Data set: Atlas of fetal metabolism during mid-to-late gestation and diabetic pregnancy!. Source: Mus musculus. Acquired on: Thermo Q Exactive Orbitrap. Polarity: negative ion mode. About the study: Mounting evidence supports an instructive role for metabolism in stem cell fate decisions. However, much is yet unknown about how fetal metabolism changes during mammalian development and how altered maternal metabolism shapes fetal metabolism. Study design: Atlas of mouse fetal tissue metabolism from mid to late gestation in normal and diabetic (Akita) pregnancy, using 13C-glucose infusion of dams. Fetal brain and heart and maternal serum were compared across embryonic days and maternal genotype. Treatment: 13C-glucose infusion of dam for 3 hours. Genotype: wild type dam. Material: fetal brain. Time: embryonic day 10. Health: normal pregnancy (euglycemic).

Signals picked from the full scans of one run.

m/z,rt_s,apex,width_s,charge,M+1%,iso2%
405.0264,323,3.6e4,19,-,-,-
373.0997,323,3.3e4,22,-,-,-
381.0291,323,3.1e4,22,-,-,-
365.0340,323,2.8e4,25,-,-,-
129.0076,323,2.2e4,19,-,-,-
621.2099,323,2.0e4,35,-,-,-
166.0208,323,1.7e4,91,-,-,-
76.0104,323,1.2e4,16,-,-,-
242.0768,327,1.6e5,28,1,13,-
146.0804,327,8.1e4,28,-,-,-
402.1054,327,6.6e4,28,-,-,-
213.0001,327,6.1e4,32,-,-,-
113.0339,327,4.9e4,38,-,-,-
127.0747,327,4.6e4,44,-,-,-
279.0972,327,2.5e4,35,-,-,-
576.1598,327,2.5e4,19,-,-,-
182.9760,327,1.9e4,70,-,-,-
286.9900,327,1.7e4,35,-,-,-
77.0128,327,1.7e4,94,-,-,-
115.0496,327,1.4e4,32,-,-,-
99.0069,330,1.8e5,41,-,-,-
191.0099,330,1.3e5,38,-,-,-
190.9903,330,1.1e5,25,-,-,-
191.0896,330,9.2e4,22,-,-,-
191.0253,330,6.8e4,44,-,-,-
388.0793,330,6.5e4,38,-,-,-
182.9366,330,6.4e4,25,-,-,-
393.1149,330,6.4e4,28,-,-,-
129.0013,330,6.2e4,38,-,-,-
129.0227,330,5.3e4,29,-,-,-
363.0723,330,5.2e4,25,-,-,-
129.0570,330,4.9e4,22,-,-,-
412.1074,330,4.8e4,38,-,-,-
191.0297,330,4.7e4,32,-,-,-
183.0300,330,4.6e4,38,-,-,-
261.0108,330,4.5e4,38,-,-,-
191.0380,330,3.5e4,22,-,-,-
170.0806,330,2.7e4,110,-,-,-
326.9821,330,2.0e4,28,-,-,-
353.0387,330,2.0e4,13,-,-,-
129.0274,330,2.0e4,25,-,-,-
375.0207,330,2.0e4,16,-,-,-
393.0823,330,1.9e4,22,-,-,-
385.0974,330,1.8e4,16,-,-,-
145.1217,330,1.8e4,35,-,-,-
401.0547,330,1.7e4,15,-,-,-
432.1047,330,1.7e4,28,-,-,-
390.9793,330,1.7e4,41,-,-,-
185.0264,330,1.6e4,22,-,-,-
145.0853,330,1.3e4,31,-,-,-
443.1049,333,2.2e5,19,1,16,-
173.0550,333,1.8e5,41,1,12,-
372.9688,333,1.2e5,44,1,16,-
435.0868,333,1.2e5,22,1,17,-
191.0865,333,5.2e4,38,-,-,-
116.0743,333,5.1e4,22,-,-,-
116.0828,333,4.9e4,25,-,-,-
116.0734,333,3.8e4,22,-,-,-
116.1026,333,3.2e4,25,-,-,-
117.0659,333,2.6e4,41,-,-,-
148.0604,333,2.6e4,66,-,-,-
116.0761,333,2.3e4,25,-,-,-
199.0596,333,2.3e4,50,-,-,-
102.0624,333,2.2e4,136,-,-,-
280.0671,333,2.1e4,25,-,-,-
231.0793,333,1.9e4,19,-,-,-
187.9998,333,1.5e4,16,-,-,-
165.9957,333,1.5e4,41,-,-,-
182.9543,336,6.7e4,41,-,-,-
371.9727,336,3.9e4,35,-,-,-
174.9761,336,2.5e4,19,-,-,-
343.0515,336,2.4e4,16,-,-,-
275.0009,336,2.2e4,32,-,-,-
351.0692,336,2.2e4,16,-,-,-
433.1915,336,1.8e4,22,-,-,-
630.1743,336,1.6e4,53,-,-,-
231.1222,336,1.2e4,13,-,-,-
425.1028,339,1.7e5,22,1,17,-
433.1205,339,1.4e5,25,1,18,-
239.5652,339,7.2e4,29,-,-,-
116.0562,339,6.1e4,25,-,-,-
128.0700,339,6.0e4,32,-,-,-
93.0435,339,2.9e4,25,-,-,-
398.0983,339,2.7e4,19,-,-,-
184.9318,339,2.3e4,129,-,-,-
364.0821,339,2.3e4,19,-,-,-
272.0173,339,2.2e4,22,-,-,-
290.0277,339,2.2e4,22,-,-,-
634.1750,339,2.2e4,123,-,-,-
364.9830,339,2.1e4,32,-,-,-
166.0293,339,2.0e4,111,-,-,-
166.0766,339,1.9e4,70,-,-,-
355.0959,339,1.8e4,16,-,-,-
454.1475,339,1.5e4,19,-,-,-
86.0312,339,1.5e4,16,-,-,-
231.0048,339,1.2e4,16,-,-,-
150.0404,343,9.5e4,29,-,-,-
480.1375,343,6.7e4,25,-,-,-
122.9658,343,5.2e4,35,-,-,-
265.0429,343,3.3e4,35,-,-,-
215.0461,343,2.9e4,26,-,-,-
255.0586,343,1.8e4,13,-,-,-
116.0528,343,1.7e4,16,-,-,-
421.1661,343,1.6e4,19,-,-,-
74.9921,343,1.4e4,29,-,-,-
168.0762,346,2.4e5,26,1,9,-
143.0444,346,1.3e5,26,-,-,-
151.0243,346,1.1e5,32,-,-,-
185.0553,346,4.4e4,38,-,-,-
217.0704,346,3.2e4,51,-,-,-
302.1341,346,2.8e4,22,-,-,-
188.9376,346,2.7e4,16,-,-,-
192.0863,346,2.5e4,26,-,-,-
166.9557,346,2.3e4,32,-,-,-
208.0687,346,2.0e4,13,-,-,-
140.9763,346,1.8e4,25,-,-,-
184.9528,346,1.7e4,50,-,-,-
248.0786,346,1.7e4,26,-,-,-
387.0791,346,1.6e4,13,-,-,-
105.0176,349,2.0e5,26,-,-,-
296.0720,349,9.7e4,26,-,-,-
165.0751,349,8.9e4,22,-,-,-
784.1460,349,8.1e4,26,1,39,-
171.0759,349,6.0e4,44,-,-,-
122.9740,349,6.0e4,79,-,-,-
189.0749,349,4.8e4,85,-,-,-
114.0496,349,4.0e4,10,-,-,-
391.5694,349,3.7e4,22,-,-,-
283.0770,349,3.0e4,32,-,-,-
238.0294,349,2.5e4,13,-,-,-
269.0535,349,2.2e4,13,-,-,-
297.1514,349,1.4e4,51,-,-,-
293.9958,352,1.5e5,44,-,-,-
254.0140,352,1.3e5,38,-,-,-
172.9563,352,1.1e5,32,-,-,-
179.0334,352,1.0e5,29,-,-,-
218.0291,352,7.1e4,29,-,-,-
114.0670,352,5.6e4,22,-,-,-
145.0600,352,5.5e4,25,-,-,-
140.9845,352,4.3e4,35,-,-,-
127.9972,352,3.6e4,25,-,-,-
154.0468,352,3.4e4,25,-,-,-
114.0629,352,3.4e4,16,-,-,-
201.0863,352,2.6e4,28,-,-,-
258.9197,352,1.8e4,26,-,-,-
228.9921,352,1.8e4,26,-,-,-
342.1320,352,1.8e4,54,-,-,-
352.0624,352,1.6e4,19,-,-,-
207.0493,352,1.4e4,19,-,-,-
164.0336,352,1.4e4,26,-,-,-
187.1071,355,1.5e5,25,-,-,-
420.1425,355,1.3e5,35,1,16,-
128.0085,355,9.1e4,25,-,-,-
189.0025,355,8.6e4,32,-,-,-
215.0910,355,5.4e4,38,-,-,-
226.9949,355,5.3e4,35,-,-,-
414.1497,355,4.9e4,16,-,-,-
254.0326,355,4.0e4,22,-,-,-
317.1101,355,3.9e4,19,-,-,-
225.0537,355,3.8e4,29,-,-,-
205.0812,355,2.7e4,29,-,-,-
114.0597,355,2.7e4,22,-,-,-
254.0691,355,2.7e4,26,-,-,-
236.0035,355,2.6e4,35,-,-,-
339.0919,355,2.6e4,13,-,-,-
292.0460,355,2.5e4,22,-,-,-
235.9521,355,2.4e4,16,-,-,-
172.0450,355,2.4e4,25,-,-,-
244.1176,355,2.4e4,54,-,-,-
297.1438,355,2.3e4,13,-,-,-
206.0650,355,2.3e4,38,-,-,-
308.0113,355,2.2e4,16,-,-,-
154.9455,355,1.7e4,25,-,-,-
229.0702,355,1.5e4,66,-,-,-
166.0644,355,1.5e4,47,-,-,-
246.1081,355,1.5e4,16,-,-,-
141.0903,355,1.4e4,60,-,-,-
193.0490,355,1.4e4,16,-,-,-
107.0485,355,1.4e4,44,-,-,-
240.1421,355,1.4e4,94,-,-,-
386.1801,355,1.3e4,35,-,-,-
251.0023,355,1.3e4,29,-,-,-
170.9952,358,2.0e5,32,1,10,-
354.0300,358,1.5e5,19,-,-,-
131.0445,358,1.3e5,25,-,-,-
132.0285,358,1.3e5,41,-,-,-
413.1343,358,8.9e4,22,-,-,-
242.0395,358,8.8e4,22,-,-,-
594.2072,358,8.5e4,13,-,-,-
405.1021,358,8.1e4,19,-,-,-
300.0379,358,7.3e4,28,-,-,-
334.9897,358,7.3e4,19,-,-,-
361.1387,358,6.6e4,16,-,-,-
212.0218,358,5.9e4,22,-,-,-
166.0163,358,5.5e4,25,-,-,-
180.0584,358,5.2e4,19,-,-,-
473.1185,358,4.1e4,13,-,-,-
402.0913,358,3.7e4,16,-,-,-
222.0426,358,3.7e4,25,-,-,-
180.0733,358,3.7e4,19,-,-,-
218.0209,358,3.5e4,22,-,-,-
79.9553,358,3.5e4,73,-,-,-
163.0383,358,3.4e4,25,-,-,-
115.0514,358,3.3e4,19,-,-,-
602.2390,358,3.1e4,13,-,-,-
180.0916,358,3.1e4,22,-,-,-
223.0710,358,2.9e4,22,-,-,-
481.1512,358,2.9e4,16,-,-,-
362.1335,358,2.7e4,22,-,-,-
401.1544,358,2.6e4,16,-,-,-
429.1490,358,2.1e4,29,-,-,-
283.0284,358,2.0e4,19,-,-,-
220.0810,358,2.0e4,44,-,-,-
351.0722,358,2.0e4,13,-,-,-
156.1012,358,1.7e4,116,-,-,-
369.1089,358,1.7e4,16,-,-,-
188.0226,358,1.5e4,16,-,-,-
252.1075,361,1.6e5,22,-,-,-
88.0387,361,1.3e5,28,-,-,-
277.0849,361,1.2e5,19,-,-,-
372.0917,361,7.2e4,19,-,-,-
282.0829,361,6.9e4,22,-,-,-
399.0945,361,6.1e4,19,-,-,-
182.9952,361,5.1e4,25,-,-,-
316.9791,361,4.8e4,19,-,-,-
114.0577,361,4.6e4,31,-,-,-
272.0599,361,3.7e4,25,-,-,-
354.0814,361,3.6e4,19,-,-,-
140.0004,361,3.6e4,22,-,-,-
114.0708,361,3.3e4,22,-,-,-
137.9849,361,3.3e4,50,-,-,-
167.0113,361,3.2e4,19,-,-,-
308.9936,361,3.2e4,13,-,-,-
155.0193,361,2.4e4,22,-,-,-
332.1334,361,2.2e4,13,-,-,-
310.1281,361,2.1e4,31,-,-,-
238.0059,361,2.1e4,19,-,-,-
94.9912,361,2.0e4,107,-,-,-
154.0128,361,1.8e4,28,-,-,-
230.9848,361,1.5e4,88,-,-,-
262.1435,361,1.3e4,25,-,-,-
229.0467,364,1.2e5,22,-,-,-
369.0967,364,1.1e5,19,-,-,-
522.2427,364,8.1e4,16,-,-,-
544.2248,364,6.7e4,13,-,-,-
252.0646,364,6.0e4,28,-,-,-
211.0379,364,6.0e4,28,-,-,-
159.0757,364,4.9e4,25,-,-,-
336.0587,364,4.3e4,25,-,-,-
362.0758,364,3.3e4,19,-,-,-
294.0864,364,3.0e4,25,-,-,-
174.0757,364,2.9e4,38,-,-,-
181.0618,364,2.4e4,13,-,-,-
241.0928,364,2.0e4,13,-,-,-
138.0382,368,1.9e5,25,-,-,-
157.0125,368,1.4e5,31,1,18,-
295.0826,368,1.3e5,25,1,16,-
137.0348,368,1.3e5,25,-,-,-
363.1519,368,1.1e5,16,-,-,-
113.0227,368,7.9e4,38,-,-,-
182.9542,368,7.1e4,92,-,-,-
339.1903,368,5.4e4,19,-,-,-
160.0230,368,4.9e4,73,-,-,-
552.2567,368,4.8e4,16,-,-,-
205.0699,368,3.7e4,25,-,-,-
304.0789,368,3.5e4,16,-,-,-
431.1682,368,3.2e4,9,-,-,-
193.0338,368,2.7e4,28,-,-,-
713.3611,368,2.3e4,13,-,-,-
184.9508,368,2.2e4,50,-,-,-
175.0232,368,2.0e4,28,-,-,-
86.0231,368,2.0e4,119,-,-,-
360.1408,368,1.6e4,12,-,-,-
237.0601,368,1.6e4,22,-,-,-
231.0859,368,1.5e4,19,-,-,-
502.2743,371,1.0e5,16,-,-,-
524.2563,371,4.2e4,16,-,-,-
417.1495,371,4.1e4,16,-,-,-
356.0639,371,3.2e4,13,-,-,-
166.0327,371,2.8e4,16,-,-,-
264.0883,371,2.4e4,12,-,-,-
142.9964,371,2.3e4,35,-,-,-
243.0260,371,1.7e4,16,-,-,-
85.0026,371,1.7e4,18,-,-,-
362.1009,374,1.7e5,19,1,12,-
245.1128,374,1.6e5,25,1,10,-
199.1072,374,9.2e4,22,-,-,-
159.0393,374,4.8e4,22,-,-,-
224.0549,374,4.6e4,35,-,-,-
401.1213,374,4.3e4,12,-,-,-
175.0709,374,3.9e4,44,-,-,-
356.1181,374,3.8e4,28,-,-,-
120.0649,374,3.7e4,22,-,-,-
155.9920,374,3.3e4,35,-,-,-
290.0671,374,3.1e4,19,-,-,-
160.0597,374,2.7e4,31,-,-,-
224.9975,374,2.6e4,19,-,-,-
101.0339,374,2.3e4,12,-,-,-
97.0254,374,2.2e4,15,-,-,-
94.9914,374,2.2e4,22,-,-,-
141.0652,374,2.1e4,19,-,-,-
173.1167,374,2.0e4,22,-,-,-
201.1229,374,1.8e4,12,-,-,-
132.0648,374,1.8e4,12,-,-,-
361.1236,374,1.6e4,28,-,-,-
262.1283,377,2.8e5,18,1,11,-
220.1174,377,2.5e5,22,-,-,-
73.0279,377,2.5e5,25,-,-,-
158.1169,377,1.6e5,22,-,-,-
203.1021,377,1.5e5,18,-,-,-
141.0151,377,1.5e5,22,-,-,-
383.2015,377,1.2e5,18,-,-,-
327.1577,377,1.2e5,22,1,13,-
383.1121,377,1.2e5,19,1,20,-
160.0961,377,1.2e5,25,-,-,-
99.0435,377,1.2e5,25,-,-,-
185.0050,377,1.1e5,22,-,-,-
544.3057,377,1.0e5,15,-,-,-
410.1758,377,9.2e4,12,-,-,-
225.0365,377,8.8e4,15,-,-,-
83.0122,377,7.5e4,25,-,-,-
178.1069,377,5.6e4,22,-,-,-
204.0862,377,5.5e4,22,-,-,-
206.1016,377,5.1e4,18,-,-,-
381.2221,377,4.4e4,15,-,-,-
365.1908,377,4.0e4,15,-,-,-
309.0447,377,3.8e4,28,-,-,-
123.9003,377,3.6e4,171,-,-,-
542.3265,377,3.4e4,12,-,-,-
334.1965,377,3.4e4,12,-,-,-
365.1180,377,3.1e4,12,-,-,-
352.1233,377,1.7e4,18,-,-,-
297.2418,377,1.5e4,28,-,-,-
130.9294,377,1.3e4,22,-,-,-
111.0182,380,2.6e5,31,-,-,-
236.0761,380,1.2e5,32,-,-,-
135.0221,380,9.7e4,44,-,-,-
144.1012,380,2.6e4,16,-,-,-
326.0711,380,2.1e4,25,-,-,-
218.0655,380,1.5e4,13,-,-,-
112.9976,380,1.5e4,18,-,-,-
253.2158,380,1.3e4,18,-,-,-
190.0128,383,8.9e4,22,-,-,-
345.1019,383,5.4e4,19,-,-,-
90.9696,383,4.5e4,110,-,-,-
390.0955,383,4.3e4,26,-,-,-
372.1129,386,2.7e5,19,-,-,-
327.0551,386,2.3e5,35,-,-,-
197.0204,386,1.8e5,29,-,-,-
278.0550,386,1.3e5,13,-,-,-
296.1333,386,7.6e4,16,-,-,-
142.9155,386,7.6e4,19,-,-,-
140.9175,386,7.1e4,19,-,-,-
315.0915,386,7.0e4,16,-,-,-
323.0773,386,6.9e4,16,-,-,-
293.0476,386,5.0e4,13,-,-,-
183.0293,386,4.8e4,35,-,-,-
400.1071,386,3.1e4,19,-,-,-
355.0501,386,2.5e4,25,-,-,-
316.0020,390,2.6e5,13,-,-,-
135.0455,390,1.6e5,38,-,-,-
270.9446,390,1.4e5,10,-,-,-
272.9425,390,1.3e5,10,-,-,-
135.0324,390,9.5e4,47,-,-,-
393.1545,390,6.3e4,13,-,-,-
135.0383,390,4.0e4,19,-,-,-
317.9999,393,2.3e5,13,-,-,-
149.0437,393,2.3e5,16,-,-,-
133.0125,393,2.1e5,41,-,-,-
135.0227,393,1.8e5,29,-,-,-
135.0105,393,1.8e5,25,-,-,-
135.0239,393,1.7e5,19,-,-,-
135.0335,393,1.5e5,35,-,-,-
378.0956,393,1.4e5,19,-,-,-
134.9860,393,1.2e5,32,-,-,-
135.0479,393,8.6e4,13,-,-,-
205.0360,393,7.7e4,16,-,-,-
226.0375,393,7.7e4,16,-,-,-
135.0079,393,7.1e4,16,-,-,-
218.0414,393,7.1e4,22,-,-,-
334.9896,393,6.6e4,13,-,-,-
256.0579,393,6.5e4,16,-,-,-
135.0350,393,5.9e4,22,-,-,-
135.0713,393,5.6e4,22,-,-,-
203.0909,393,5.5e4,42,-,-,-
303.0004,393,5.5e4,13,-,-,-
194.0936,393,4.2e4,19,-,-,-
98.9531,393,3.6e4,16,-,-,-
407.1602,393,3.4e4,16,-,-,-
135.0175,393,3.3e4,19,-,-,-
187.0362,393,3.1e4,13,-,-,-
181.0272,396,2.8e5,41,-,-,-
201.0752,396,1.9e5,25,-,-,-
127.0244,396,1.8e5,16,-,-,-
286.9105,396,1.8e5,25,-,-,-
411.0806,396,1.6e5,16,-,-,-
238.0058,396,1.6e5,16,-,-,-
254.0318,396,1.5e5,16,-,-,-
282.1179,396,1.3e5,19,-,-,-
294.9919,396,1.3e5,29,-,-,-
